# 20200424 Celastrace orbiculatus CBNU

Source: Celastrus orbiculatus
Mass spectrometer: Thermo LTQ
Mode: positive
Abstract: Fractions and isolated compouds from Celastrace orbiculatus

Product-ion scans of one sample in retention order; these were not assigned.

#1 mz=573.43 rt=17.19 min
291.22;100
447.37;52
485.40;23
529.42;18
335.24;16
235.18;14
359.24;13
247.12;11
255.24;9
323.25;9

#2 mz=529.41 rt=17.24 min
403.32;100
291.19;59
335.28;53
315.22;15
247.28;12
209.06;11
441.46;11
177.02;11
485.48;10
279.24;9

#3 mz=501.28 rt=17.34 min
441.31;100
275.25;74
391.42;45
257.28;17
483.35;13
239.21;13
331.35;12
447.23;11
311.32;9
405.30;9

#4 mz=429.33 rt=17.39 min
277.24;100
393.35;94
369.34;91
259.23;51
241.15;36
333.36;35
315.32;33
313.25;29
411.34;13
375.36;13

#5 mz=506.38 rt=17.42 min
429.32;100
489.15;37
158.99;11
435.34;5
453.35;2
277.20;1
381.39;1
393.47;1

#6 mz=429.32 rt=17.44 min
277.25;100
393.33;92
369.32;90
259.17;50
241.15;38
315.36;33
313.30;33
333.35;19
173.04;19
159.05;17

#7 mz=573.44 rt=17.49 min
291.27;100
447.32;97
485.47;18
359.31;17
335.30;17
235.17;15
529.45;13
177.05;9
403.36;9
247.19;7

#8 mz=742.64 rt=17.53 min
657.52;100
675.48;96
449.32;24
639.59;18
461.41;10
621.48;4
447.47;3
693.55;3
407.37;3
707.30;2

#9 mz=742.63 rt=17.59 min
675.49;100
657.50;99
449.34;25
639.58;18
461.47;12
621.42;4
693.50;3
689.48;3
407.33;2
447.41;2

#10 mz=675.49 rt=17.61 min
657.50;100
639.57;22
461.48;14
621.57;11
515.50;8
405.30;6
449.41;6
265.18;5
497.26;3
447.46;3

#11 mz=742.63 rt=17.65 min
675.48;100
657.51;97
449.39;21
639.51;16
461.44;9
689.52;4
621.67;4
407.32;2
693.47;2
531.41;2

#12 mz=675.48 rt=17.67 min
657.54;100
639.55;27
449.41;10
461.38;10
621.58;9
515.53;7
405.30;4
265.27;3
497.43;3
487.50;2

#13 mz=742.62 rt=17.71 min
675.49;100
657.49;98
449.40;22
639.60;16
461.48;9
621.56;3
693.54;3
689.55;3
407.35;3
707.51;2

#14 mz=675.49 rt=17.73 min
657.54;100
639.51;31
461.34;13
449.49;11
621.53;10
515.54;5
265.24;4
405.26;4
487.56;3
387.21;3

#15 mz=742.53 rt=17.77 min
675.49;100
657.56;98
449.33;20
639.61;16
461.35;10
621.60;4
689.41;3
693.57;3
707.42;3
531.34;3

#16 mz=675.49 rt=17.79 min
657.57;100
639.58;19
621.66;11
461.46;10
449.44;7
265.16;5
515.49;5
447.38;2
497.42;2
293.25;2

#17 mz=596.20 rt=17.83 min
457.18;100
519.17;29
335.19;16
397.19;13
215.07;13
355.21;8
275.12;7
217.05;7
175.09;5
399.01;5

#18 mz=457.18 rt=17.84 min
397.28;100
215.09;55
335.22;45
233.19;44
171.07;42
275.18;41
355.27;40
293.14;27
235.19;22
175.06;14

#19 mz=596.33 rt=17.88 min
457.30;100
519.29;49
335.07;47
397.23;36
355.17;20
215.14;19
456.66;15
579.10;10
233.10;8
477.01;7

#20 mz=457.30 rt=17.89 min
397.26;100
335.21;51
215.07;51
171.08;34
233.04;29
337.24;13
293.04;11
275.01;10
157.06;8
197.10;6

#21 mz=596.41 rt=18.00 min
457.13;100
519.26;99
335.18;50
397.26;40
355.15;22
215.11;20
579.06;13
233.03;9
439.20;7
477.03;6

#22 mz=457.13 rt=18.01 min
397.28;100
215.14;60
171.08;41
335.14;34
337.24;23
233.14;17
275.15;14
293.11;13
355.21;10
157.09;10

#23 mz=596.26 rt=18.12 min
519.18;100
457.17;31
397.24;17
335.12;13
215.06;9
355.24;9
337.25;5
578.97;4
477.03;4
233.14;4

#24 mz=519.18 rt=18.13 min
215.12;100
355.14;55
397.21;43
337.28;43
233.16;27
459.20;20
279.22;18
197.15;15
173.09;11
477.27;10

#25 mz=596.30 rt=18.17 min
519.17;100
457.10;72
335.12;32
397.26;28
215.07;15
355.21;15
579.15;9
233.09;8
477.09;5
275.05;4

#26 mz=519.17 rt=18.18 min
215.14;100
355.19;60
337.22;40
397.16;34
233.13;30
459.32;14
476.89;13
187.17;12
279.13;10
275.12;9

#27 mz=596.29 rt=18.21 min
519.17;100
457.21;98
335.09;48
397.27;44
355.24;21
215.15;19
578.97;13
233.05;8
439.16;7
337.18;7

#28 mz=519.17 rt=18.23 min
215.16;100
355.24;61
233.09;34
397.17;34
337.23;33
459.23;15
197.12;14
275.16;13
279.19;13
175.08;10

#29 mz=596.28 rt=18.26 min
457.17;100
519.24;86
335.19;36
397.27;32
215.12;20
355.15;19
579.14;10
233.14;9
439.17;6
337.22;6

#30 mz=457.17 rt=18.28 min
397.23;100
215.08;75
170.99;46
335.20;43
233.15;36
337.22;31
293.18;20
275.03;15
157.09;13
197.11;11

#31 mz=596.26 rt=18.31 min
519.19;100
457.14;94
335.17;37
397.20;34
355.12;19
215.10;16
579.17;9
233.15;8
337.15;7
477.06;6

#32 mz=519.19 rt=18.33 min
215.18;100
355.20;66
397.26;48
337.19;40
233.15;38
459.29;15
197.00;12
279.21;11
187.14;11
477.08;10

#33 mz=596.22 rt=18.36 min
519.21;100
457.13;71
335.12;32
397.21;26
355.24;16
215.18;14
578.95;11
439.16;6
477.15;6
233.14;6

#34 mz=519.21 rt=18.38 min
215.17;100
355.23;60
397.24;44
337.29;36
233.17;28
476.97;16
459.22;15
197.18;11
187.16;11
279.24;10

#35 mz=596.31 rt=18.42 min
519.24;100
457.14;94
335.17;41
397.22;36
355.23;20
215.13;18
579.01;10
233.10;9
439.26;6
337.12;5

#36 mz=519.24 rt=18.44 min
215.18;100
337.27;48
355.26;41
233.11;34
397.12;30
279.22;15
275.16;13
173.01;12
459.29;11
477.22;9

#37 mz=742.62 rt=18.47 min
675.49;100
657.51;79
449.42;18
639.50;13
461.37;8
621.57;4
689.48;3
349.32;3
707.42;2
693.68;2

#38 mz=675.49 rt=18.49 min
657.59;100
639.58;20
621.56;12
449.41;10
461.32;10
515.47;7
265.20;4
405.35;4
603.55;3
407.43;2

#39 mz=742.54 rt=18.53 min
675.48;100
657.53;84
449.42;18
639.59;14
461.41;7
621.46;3
689.39;3
707.57;3
349.31;2
531.36;2

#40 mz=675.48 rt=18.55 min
657.59;100
639.56;30
621.48;12
461.38;11
449.38;8
515.46;7
265.19;5
447.35;3
331.28;2
405.44;1

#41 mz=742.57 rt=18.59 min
675.59;100
657.51;81
449.35;18
639.56;14
461.34;7
621.49;3
689.63;3
707.49;2
693.55;2
349.33;2

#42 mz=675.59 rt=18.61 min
657.53;100
639.59;25
449.38;11
621.55;10
461.43;9
515.37;5
405.26;5
265.20;3
497.58;2
447.32;2

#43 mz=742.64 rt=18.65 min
675.50;100
657.48;84
449.42;17
639.52;16
461.47;7
689.49;4
621.58;3
693.61;3
407.32;3
707.36;2

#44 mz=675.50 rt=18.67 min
657.54;100
639.57;28
461.46;10
449.40;10
621.54;10
515.48;8
405.28;5
265.20;5
497.48;3
603.55;2

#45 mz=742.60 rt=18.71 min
675.46;100
657.53;83
449.40;17
639.58;12
461.42;8
621.62;3
689.63;3
407.34;2
707.34;2
693.49;2

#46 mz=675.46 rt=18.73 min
657.51;100
639.60;28
621.51;12
449.26;10
461.37;9
515.44;8
265.20;5
405.31;3
603.63;3
387.34;3

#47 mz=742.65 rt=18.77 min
675.48;100
657.51;76
449.39;14
639.53;11
461.48;6
689.41;3
707.41;3
621.52;3
407.32;2
349.17;2

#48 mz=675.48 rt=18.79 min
657.53;100
639.53;29
449.35;13
621.53;11
461.28;9
515.42;7
405.37;6
603.53;4
265.25;4
487.42;2

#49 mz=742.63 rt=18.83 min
675.48;100
657.50;68
449.42;13
639.58;9
689.39;4
461.41;4
707.48;2
621.62;2
407.29;2
349.32;2

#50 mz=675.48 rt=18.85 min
657.51;100
639.51;33
621.64;13
449.38;11
461.48;9
515.52;6
265.26;5
405.34;4
603.55;3
497.38;3

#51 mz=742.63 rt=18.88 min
675.49;100
657.55;65
449.32;13
639.50;10
689.50;3
461.38;2
707.39;2
407.25;1
621.57;1
349.31;1

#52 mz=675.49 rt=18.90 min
657.62;100
639.61;26
621.48;11
449.41;11
515.52;10
405.36;5
461.39;5
265.23;4
513.34;2
603.53;2

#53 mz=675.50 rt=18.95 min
657.55;100
639.61;30
449.43;13
621.61;12
515.39;7
461.45;7
265.18;5
405.34;5
603.58;4
331.27;3

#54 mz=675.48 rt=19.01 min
657.53;100
639.51;32
621.52;14
449.38;13
515.50;11
461.47;6
265.28;5
603.45;5
405.42;5
487.43;4

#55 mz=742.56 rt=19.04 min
675.49;100
657.59;64
449.36;12
639.50;10
707.28;3
689.46;3
461.43;3
407.38;2
349.29;2
621.56;1

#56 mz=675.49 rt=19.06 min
657.53;100
639.49;30
449.43;15
621.64;13
515.46;8
265.21;6
461.40;5
405.37;4
603.61;3
497.49;2

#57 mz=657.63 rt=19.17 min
639.60;100
621.50;20
449.44;16
595.65;10
579.65;8
287.21;8
443.25;7
337.50;4
585.47;4
429.54;4

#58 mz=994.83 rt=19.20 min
657.53;100
927.65;97
639.52;95
909.80;71
449.41;51
713.56;48
621.54;44
945.72;12
515.42;10
443.36;7

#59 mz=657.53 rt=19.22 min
639.52;100
621.63;17
443.46;13
595.67;9
449.39;8
429.49;7
613.58;7
425.34;6
577.62;5
513.32;5

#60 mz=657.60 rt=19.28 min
639.60;100
449.46;14
621.60;12
443.50;7
613.75;5
531.38;5
429.41;5
451.48;5
513.62;5
425.49;5
